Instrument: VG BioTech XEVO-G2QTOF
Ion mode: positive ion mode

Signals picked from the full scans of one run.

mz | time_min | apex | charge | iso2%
437.291 | 10.10 | 3.7e2 | - | -
142.994 | 10.10 | 3.5e2 | - | -
313.274 | 10.11 | 8.2e2 | 1 | -
503.278 | 10.11 | 4.2e2 | 2 | -
116.072 | 10.11 | 7.6e2 | - | -
171.150 | 10.11 | 3.8e2 | - | -
276.635 | 10.12 | 4.8e2 | - | -
314.033 | 10.12 | 4.6e2 | - | -
239.237 | 10.12 | 4.0e2 | - | -
276.631 | 10.12 | 7.1e2 | - | -
295.647 | 10.12 | 3.5e2 | - | -
296.645 | 10.12 | 4.3e2 | - | -
299.147 | 10.12 | 3.9e2 | - | -
524.803 | 10.12 | 7.2e2 | 2 | -
298.646 | 10.12 | 5.1e2 | - | -
195.994 | 10.13 | 5.6e2 | - | -
276.126 | 10.13 | 3.6e2 | - | -
277.180 | 10.13 | 3.5e2 | - | -
395.222 | 10.13 | 4.0e2 | - | -
499.347 | 10.14 | 4.6e2 | - | -
140.995 | 10.14 | 6.9e2 | - | -
298.647 | 10.15 | 5.2e2 | - | -
182.986 | 10.15 | 3.6e2 | - | -
240.099 | 10.15 | 6.6e2 | - | -
279.096 | 10.15 | 3.7e2 | - | -
195.995 | 10.15 | 4.9e2 | - | -
399.247 | 10.15 | 4.7e2 | - | -
137.966 | 10.16 | 3.6e2 | - | -
102.131 | 10.16 | 4.2e2 | - | -
286.908 | 10.17 | 3.9e2 | - | -
399.255 | 10.17 | 4.4e2 | - | -
149.991 | 10.17 | 3.4e2 | - | -
142.992 | 10.17 | 3.5e2 | - | -
575.504 | 10.18 | 5.6e2 | - | -
256.917 | 10.18 | 4.3e2 | - | -
241.885 | 10.18 | 3.7e2 | - | -
243.886 | 10.18 | 3.8e2 | - | -
141.961 | 10.19 | 3.4e2 | - | -
114.019 | 10.19 | 4.7e2 | - | -
91.499 | 10.19 | 6.6e2 | - | -
99.511 | 10.19 | 3.8e2 | - | -
182.985 | 10.19 | 3.7e2 | - | -
144.983 | 10.20 | 3.9e2 | - | -
186.959 | 10.20 | 5.1e2 | - | -
109.523 | 10.20 | 3.8e2 | - | -
185.119 | 10.21 | 6.4e2 | - | -
101.061 | 10.22 | 6.0e2 | - | -
300.076 | 10.22 | 5.2e2 | - | -
99.513 | 10.23 | 5.4e2 | - | -
132.533 | 10.23 | 3.6e2 | - | -
657.223 | 10.23 | 3.6e2 | - | -
178.993 | 10.24 | 5.5e2 | - | -
454.291 | 10.24 | 4.2e2 | - | -
186.958 | 10.24 | 5.0e2 | - | -
195.995 | 10.24 | 4.7e2 | - | -
286.911 | 10.25 | 4.6e2 | - | -
131.534 | 10.25 | 6.9e2 | - | -
243.884 | 10.25 | 3.7e2 | - | -
186.961 | 10.26 | 4.4e2 | - | -
171.151 | 10.26 | 4.9e2 | - | -
480.307 | 10.27 | 3.6e2 | 1 | -
182.988 | 10.27 | 4.2e2 | - | -
496.349 | 10.28 | 3.9e2 | - | -
109.522 | 10.28 | 3.6e2 | - | -
110.522 | 10.28 | 3.5e2 | - | -
286.906 | 10.28 | 4.5e2 | - | -
496.341 | 10.28 | 5.0e2 | 1 | -
575.503 | 10.28 | 4.1e2 | - | -
480.310 | 10.28 | 5.9e2 | - | -
154.968 | 10.28 | 3.8e2 | - | -
256.918 | 10.29 | 3.7e2 | - | -
171.147 | 10.29 | 3.4e2 | - | -
144.983 | 10.29 | 3.6e2 | - | -
496.337 | 10.29 | 4.6e2 | - | -
115.965 | 10.29 | 4.4e2 | - | -
523.359 | 10.30 | 3.8e2 | - | -
91.501 | 10.30 | 5.9e2 | - | -
114.017 | 10.30 | 4.4e2 | - | -
186.958 | 10.31 | 5.5e2 | - | -
143.959 | 10.31 | 4.9e2 | - | -
149.989 | 10.31 | 3.6e2 | - | -
575.499 | 10.32 | 4.8e2 | - | -
286.906 | 10.32 | 4.1e2 | - | -
102.129 | 10.32 | 7.9e2 | - | -
480.302 | 10.33 | 3.3e2 | - | -
116.069 | 10.33 | 3.9e2 | - | -
182.963 | 10.33 | 8.1e2 | - | -
178.989 | 10.34 | 3.5e2 | - | -
160.984 | 10.34 | 4.0e2 | - | -
182.985 | 10.35 | 4.6e2 | - | -
186.954 | 10.35 | 3.5e2 | - | -
301.147 | 10.35 | 4.8e2 | - | -
132.532 | 10.36 | 4.4e2 | - | -
116.071 | 10.36 | 7.5e2 | - | -
286.910 | 10.36 | 4.4e2 | - | -
114.017 | 10.37 | 4.0e2 | - | -
110.523 | 10.37 | 3.6e2 | - | -
156.992 | 10.38 | 5.2e2 | - | -
301.145 | 10.38 | 3.4e2 | - | -
195.994 | 10.39 | 4.0e2 | - | -
89.507 | 10.41 | 6.5e2 | - | -
182.961 | 10.41 | 5.8e2 | - | -
109.522 | 10.41 | 4.1e2 | - | -
219.992 | 10.41 | 3.8e2 | - | -
301.141 | 10.41 | 7.2e2 | - | -
186.956 | 10.41 | 3.3e2 | - | -
279.160 | 10.41 | 7.6e2 | - | -
276.051 | 10.41 | 4.8e2 | - | -
205.086 | 10.42 | 4.7e2 | - | -
182.984 | 10.42 | 5.8e2 | - | -
301.144 | 10.42 | 5.0e2 | - | -
575.497 | 10.42 | 4.0e2 | - | -
137.965 | 10.43 | 4.1e2 | - | -
186.961 | 10.43 | 4.4e2 | - | -
276.054 | 10.43 | 3.7e2 | - | -
286.908 | 10.43 | 4.8e2 | - | -
89.507 | 10.43 | 4.5e2 | - | -
174.958 | 10.44 | 4.2e2 | - | -
160.983 | 10.44 | 3.7e2 | - | -
171.150 | 10.44 | 5.4e2 | - | -
178.992 | 10.44 | 4.5e2 | - | -
132.533 | 10.44 | 4.2e2 | - | -
89.509 | 10.45 | 5.2e2 | - | -
144.983 | 10.46 | 4.1e2 | - | -
243.884 | 10.46 | 4.4e2 | - | -
575.510 | 10.47 | 4.5e2 | - | -
256.917 | 10.47 | 4.1e2 | - | -
99.516 | 10.48 | 4.7e2 | - | -
182.987 | 10.48 | 4.3e2 | - | -
176.953 | 10.48 | 3.4e2 | - | -
141.960 | 10.48 | 3.3e2 | - | -
99.513 | 10.48 | 6.7e2 | - | -
160.984 | 10.48 | 5.0e2 | - | -
286.910 | 10.48 | 3.6e2 | - | -
156.988 | 10.48 | 3.6e2 | - | -
241.886 | 10.49 | 3.4e2 | - | -
89.509 | 10.49 | 3.8e2 | - | -
131.535 | 10.49 | 7.8e2 | - | -
89.508 | 10.50 | 5.7e2 | - | -
575.504 | 10.50 | 4.2e2 | - | -
91.507 | 10.50 | 6.4e2 | - | -
256.917 | 10.50 | 5.4e2 | - | -
284.910 | 10.51 | 8.0e2 | - | -
195.995 | 10.51 | 4.5e2 | - | -
575.513 | 10.51 | 3.6e2 | 1 | -
142.989 | 10.51 | 4.6e2 | - | -
142.992 | 10.52 | 4.8e2 | - | -
195.997 | 10.52 | 4.1e2 | - | -
186.959 | 10.52 | 4.0e2 | - | -
286.907 | 10.52 | 5.3e2 | - | -
156.994 | 10.53 | 4.5e2 | - | -
575.503 | 10.53 | 6.2e2 | - | -
98.513 | 10.53 | 3.4e2 | - | -
195.994 | 10.54 | 4.2e2 | - | -
89.505 | 10.54 | 4.1e2 | - | -
114.018 | 10.54 | 3.8e2 | - | -
99.513 | 10.54 | 5.2e2 | - | -
243.884 | 10.55 | 4.8e2 | - | -
137.964 | 10.55 | 3.4e2 | - | -
182.985 | 10.55 | 4.3e2 | - | -
158.962 | 10.55 | 5.2e2 | - | -
89.508 | 10.55 | 4.9e2 | - | -
176.953 | 10.56 | 3.5e2 | - | -
195.991 | 10.56 | 4.3e2 | - | -
256.918 | 10.56 | 3.5e2 | - | -
408.263 | 10.56 | 4.7e2 | - | -
575.506 | 10.56 | 4.0e2 | - | -
243.889 | 10.57 | 3.4e2 | - | -
109.524 | 10.58 | 3.6e2 | - | -
180.004 | 10.59 | 4.0e2 | - | -
143.960 | 10.59 | 5.7e2 | - | -
99.515 | 10.59 | 4.7e2 | - | -
91.499 | 10.59 | 5.6e2 | - | -
131.534 | 10.60 | 6.8e2 | - | -
114.019 | 10.60 | 5.4e2 | - | -
243.887 | 10.60 | 4.4e2 | - | -
132.533 | 10.60 | 3.7e2 | - | -
160.984 | 10.61 | 5.7e2 | - | -
575.514 | 10.61 | 4.5e2 | - | -
286.910 | 10.61 | 4.2e2 | - | -
510.357 | 10.62 | 5.6e2 | 1 | -
142.992 | 10.62 | 4.5e2 | - | -
91.495 | 10.62 | 3.6e2 | - | -
286.907 | 10.62 | 4.8e2 | - | -
575.503 | 10.62 | 4.6e2 | - | -
171.150 | 10.62 | 3.4e2 | - | -
182.986 | 10.63 | 3.8e2 | - | -
99.513 | 10.63 | 5.2e2 | - | -
89.507 | 10.63 | 4.3e2 | - | -
91.500 | 10.63 | 5.1e2 | - | -
201.976 | 10.63 | 4.3e2 | - | -
144.987 | 10.63 | 3.9e2 | - | -
115.965 | 10.64 | 3.3e2 | - | -
510.361 | 10.64 | 3.9e2 | - | -
174.958 | 10.64 | 4.4e2 | - | -
243.888 | 10.65 | 4.2e2 | - | -
228.235 | 10.65 | 4.1e2 | - | -
256.916 | 10.65 | 3.6e2 | - | -
102.128 | 10.65 | 7.6e2 | - | -
286.908 | 10.65 | 3.9e2 | - | -
100.512 | 10.65 | 3.5e2 | - | -
284.909 | 10.66 | 7.4e2 | - | -
160.984 | 10.66 | 3.9e2 | - | -
109.523 | 10.66 | 3.3e2 | - | -
165.987 | 10.66 | 3.4e2 | - | -
89.507 | 10.66 | 5.9e2 | - | -
228.233 | 10.67 | 3.5e2 | - | -
91.006 | 10.67 | 3.3e2 | - | -
575.509 | 10.67 | 4.5e2 | - | -
90.499 | 10.67 | 4.6e2 | - | -
243.886 | 10.68 | 3.5e2 | - | -
144.986 | 10.68 | 3.3e2 | - | -
186.980 | 10.68 | 7.0e2 | - | -
223.991 | 10.68 | 7.3e2 | - | -
158.962 | 10.69 | 5.5e2 | - | -
156.990 | 10.69 | 4.0e2 | - | -
186.961 | 10.69 | 3.4e2 | - | -
575.501 | 10.70 | 5.3e2 | - | -
195.995 | 10.70 | 4.3e2 | - | -
90.496 | 10.72 | 3.4e2 | - | -
575.492 | 10.73 | 4.5e2 | - | -
353.271 | 10.73 | 5.1e2 | - | -
98.514 | 10.74 | 3.4e2 | - | -
89.507 | 10.74 | 5.7e2 | - | -
149.026 | 10.75 | 3.7e2 | - | -
279.095 | 10.76 | 3.7e2 | - | -
99.513 | 10.76 | 4.0e2 | - | -
109.523 | 10.76 | 4.0e2 | - | -
576.510 | 10.77 | 3.6e2 | - | -
284.913 | 10.77 | 7.7e2 | 1 | -
140.996 | 10.77 | 5.0e2 | - | -
182.985 | 10.78 | 3.5e2 | - | -
187.129 | 10.78 | 3.6e2 | - | -
91.505 | 10.79 | 7.6e2 | - | -
286.909 | 10.79 | 3.6e2 | - | -
131.534 | 10.79 | 5.1e2 | - | -
110.521 | 10.80 | 3.7e2 | - | -
144.984 | 10.81 | 3.9e2 | - | -
160.984 | 10.81 | 4.5e2 | 2 | -
284.910 | 10.81 | 6.3e2 | 1 | -
141.986 | 10.82 | 4.2e2 | - | -
335.259 | 10.84 | 7.0e2 | 1 | -
111.524 | 10.84 | 4.2e2 | - | -
269.176 | 10.85 | 4.5e2 | - | -
229.144 | 10.85 | 4.6e2 | - | -
102.127 | 10.85 | 3.7e2 | - | -
309.206 | 10.85 | 5.0e2 | - | -
262.227 | 10.85 | 4.8e2 | - | -
144.984 | 10.86 | 4.0e2 | - | -
354.280 | 10.87 | 4.6e2 | - | -
144.982 | 10.88 | 4.0e2 | - | -
171.134 | 10.88 | 3.7e2 | - | -
221.154 | 10.88 | 3.7e2 | - | -
279.090 | 10.89 | 6.1e2 | - | -
171.138 | 10.89 | 3.5e2 | - | -
181.125 | 10.89 | 3.4e2 | - | -
640.282 | 10.89 | 5.5e2 | - | -
600.412 | 10.89 | 3.3e2 | - | -
329.160 | 10.89 | 7.2e2 | - | -
633.416 | 10.89 | 4.8e2 | - | -
617.412 | 10.89 | 3.6e2 | - | -
223.989 | 10.89 | 6.1e2 | - | -
214.092 | 10.89 | 3.9e2 | - | -
284.914 | 10.89 | 4.4e2 | - | -
615.410 | 10.89 | 3.9e2 | - | -
183.150 | 10.90 | 3.4e2 | - | -
279.094 | 10.90 | 5.6e2 | - | -
671.271 | 10.90 | 5.3e2 | 1 | -
171.137 | 10.90 | 5.1e2 | - | -
251.183 | 10.90 | 4.6e2 | - | -
856.538 | 10.90 | 3.7e2 | 1 | -
283.263 | 10.90 | 5.9e2 | - | -
198.187 | 10.90 | 3.5e2 | - | -
90.508 | 10.91 | 6.2e2 | - | -
633.411 | 10.91 | 5.8e2 | 1 | -
284.906 | 10.91 | 3.5e2 | - | -
317.212 | 10.93 | 5.5e2 | - | -
228.193 | 10.93 | 3.9e2 | - | -
282.280 | 10.93 | 8.1e2 | 1 | -
173.134 | 10.93 | 3.4e2 | - | -
621.404 | 10.93 | 4.7e2 | - | -
167.105 | 10.93 | 4.5e2 | - | -
382.249 | 10.93 | 3.7e2 | - | -
102.091 | 10.93 | 3.6e2 | - | -
608.268 | 10.94 | 5.5e2 | - | -
195.123 | 10.94 | 4.7e2 | - | -
466.414 | 10.94 | 4.4e2 | - | -
299.200 | 10.94 | 4.2e2 | - | -
336.329 | 10.94 | 3.6e2 | - | -
617.421 | 10.94 | 6.5e2 | 1 | -
175.149 | 10.94 | 4.2e2 | - | -
383.261 | 10.94 | 3.7e2 | - | -
606.248 | 10.94 | 7.6e2 | - | -
199.179 | 10.94 | 4.9e2 | - | -
190.959 | 10.94 | 4.2e2 | - | -
233.155 | 10.94 | 3.7e2 | - | -
150.029 | 10.94 | 4.7e2 | - | -
391.282 | 10.94 | 5.0e2 | - | -
615.387 | 10.94 | 4.0e2 | - | -
159.116 | 10.94 | 3.6e2 | - | -
136.022 | 10.95 | 5.6e2 | - | -
482.407 | 10.95 | 5.5e2 | - | -
279.159 | 10.95 | 5.0e2 | - | -
466.415 | 10.95 | 4.5e2 | - | -
171.140 | 10.95 | 5.0e2 | - | -
422.381 | 10.95 | 4.4e2 | - | -
354.286 | 10.95 | 5.5e2 | - | -
151.099 | 10.95 | 5.4e2 | - | -
616.403 | 10.95 | 4.1e2 | - | -
283.202 | 10.95 | 3.5e2 | - | -
200.203 | 10.96 | 3.5e2 | - | -
282.281 | 10.96 | 8.0e2 | - | -
171.099 | 10.96 | 4.0e2 | - | -
219.174 | 10.96 | 3.9e2 | - | -
600.407 | 10.96 | 3.4e2 | - | -
198.182 | 10.96 | 3.3e2 | - | -
228.198 | 10.96 | 3.8e2 | - | -
339.343 | 10.96 | 3.6e2 | - | -
133.083 | 10.96 | 5.1e2 | - | -
391.289 | 10.96 | 4.8e2 | - | -
283.271 | 10.96 | 3.5e2 | - | -
600.459 | 10.96 | 5.0e2 | - | -
336.326 | 10.97 | 6.7e2 | - | -
394.360 | 10.97 | 4.4e2 | - | -
85.077 | 10.97 | 7.4e2 | - | -
600.479 | 10.97 | 4.4e2 | - | -
428.337 | 10.97 | 5.7e2 | - | -
183.150 | 10.97 | 4.6e2 | - | -
382.318 | 10.97 | 5.5e2 | - | -
195.121 | 10.97 | 5.0e2 | - | -
199.182 | 10.97 | 4.5e2 | - | -
150.028 | 10.97 | 4.3e2 | - | -
584.478 | 10.97 | 3.4e2 | - | -
598.492 | 10.98 | 3.6e2 | - | -
251.186 | 10.98 | 8.4e2 | - | -
182.123 | 10.98 | 5.9e2 | - | -
283.266 | 10.98 | 4.8e2 | - | -
182.192 | 10.98 | 4.8e2 | - | -
465.377 | 10.98 | 4.3e2 | - | -
438.375 | 10.98 | 5.3e2 | - | -
421.352 | 10.98 | 5.9e2 | - | -
221.155 | 10.98 | 5.1e2 | - | -
133.080 | 10.98 | 3.4e2 | - | -
282.277 | 10.98 | 5.8e2 | - | -
102.092 | 10.98 | 5.3e2 | - | -
110.020 | 10.98 | 4.7e2 | - | -
199.172 | 10.98 | 4.0e2 | - | -
540.449 | 10.98 | 7.1e2 | 1 | -
333.302 | 10.98 | 5.9e2 | - | -
495.385 | 10.98 | 5.9e2 | - | -
618.421 | 10.98 | 4.2e2 | - | -
317.209 | 10.99 | 8.1e2 | - | -
540.443 | 10.99 | 6.6e2 | 1 | -
289.179 | 10.99 | 6.6e2 | - | -
601.425 | 10.99 | 4.4e2 | - | -
225.150 | 10.99 | 3.5e2 | - | -
382.240 | 10.99 | 7.4e2 | - | -
417.279 | 10.99 | 6.4e2 | - | -
249.149 | 10.99 | 5.5e2 | - | -
142.123 | 10.99 | 3.8e2 | - | -
103.132 | 10.99 | 3.5e2 | - | -
354.287 | 10.99 | 5.6e2 | - | -
157.137 | 10.99 | 4.1e2 | - | -
228.193 | 10.99 | 3.9e2 | - | -
483.410 | 10.99 | 3.4e2 | - | -
251.165 | 10.99 | 3.4e2 | - | -
421.357 | 10.99 | 7.5e2 | 1 | -
233.154 | 10.99 | 6.1e2 | - | -
267.167 | 10.99 | 4.7e2 | - | -
433.273 | 10.99 | 4.3e2 | - | -
399.255 | 10.99 | 4.1e2 | - | -
662.409 | 10.99 | 3.9e2 | - | -
634.420 | 10.99 | 3.7e2 | - | -
264.238 | 10.99 | 3.6e2 | - | -
163.099 | 10.99 | 3.6e2 | - | -
291.196 | 10.99 | 4.4e2 | - | -
125.061 | 11.00 | 7.7e2 | - | -
397.244 | 11.00 | 3.8e2 | - | -
251.048 | 11.00 | 7.5e2 | - | -
195.123 | 11.00 | 5.0e2 | - | -
631.395 | 11.00 | 4.9e2 | 1 | -
133.087 | 11.00 | 4.7e2 | - | -
649.410 | 11.00 | 4.6e2 | 1 | -
427.250 | 11.00 | 4.1e2 | - | -
509.404 | 11.00 | 4.1e2 | - | -
399.249 | 11.00 | 3.6e2 | - | -
221.152 | 11.00 | 3.3e2 | - | -
429.090 | 11.00 | 4.7e2 | - | -
198.187 | 11.00 | 4.1e2 | - | -
597.394 | 11.00 | 3.9e2 | - | -
89.061 | 11.00 | 3.9e2 | - | -
149.932 | 11.00 | 8.3e2 | - | -
147.932 | 11.00 | 7.0e2 | - | -
151.097 | 11.00 | 6.7e2 | - | -
341.214 | 11.00 | 6.3e2 | - | -
483.402 | 11.00 | 4.4e2 | - | -
199.177 | 11.00 | 4.3e2 | - | -
408.328 | 11.00 | 3.8e2 | - | -
439.379 | 11.00 | 3.7e2 | - | -
452.367 | 11.00 | 4.8e2 | - | -
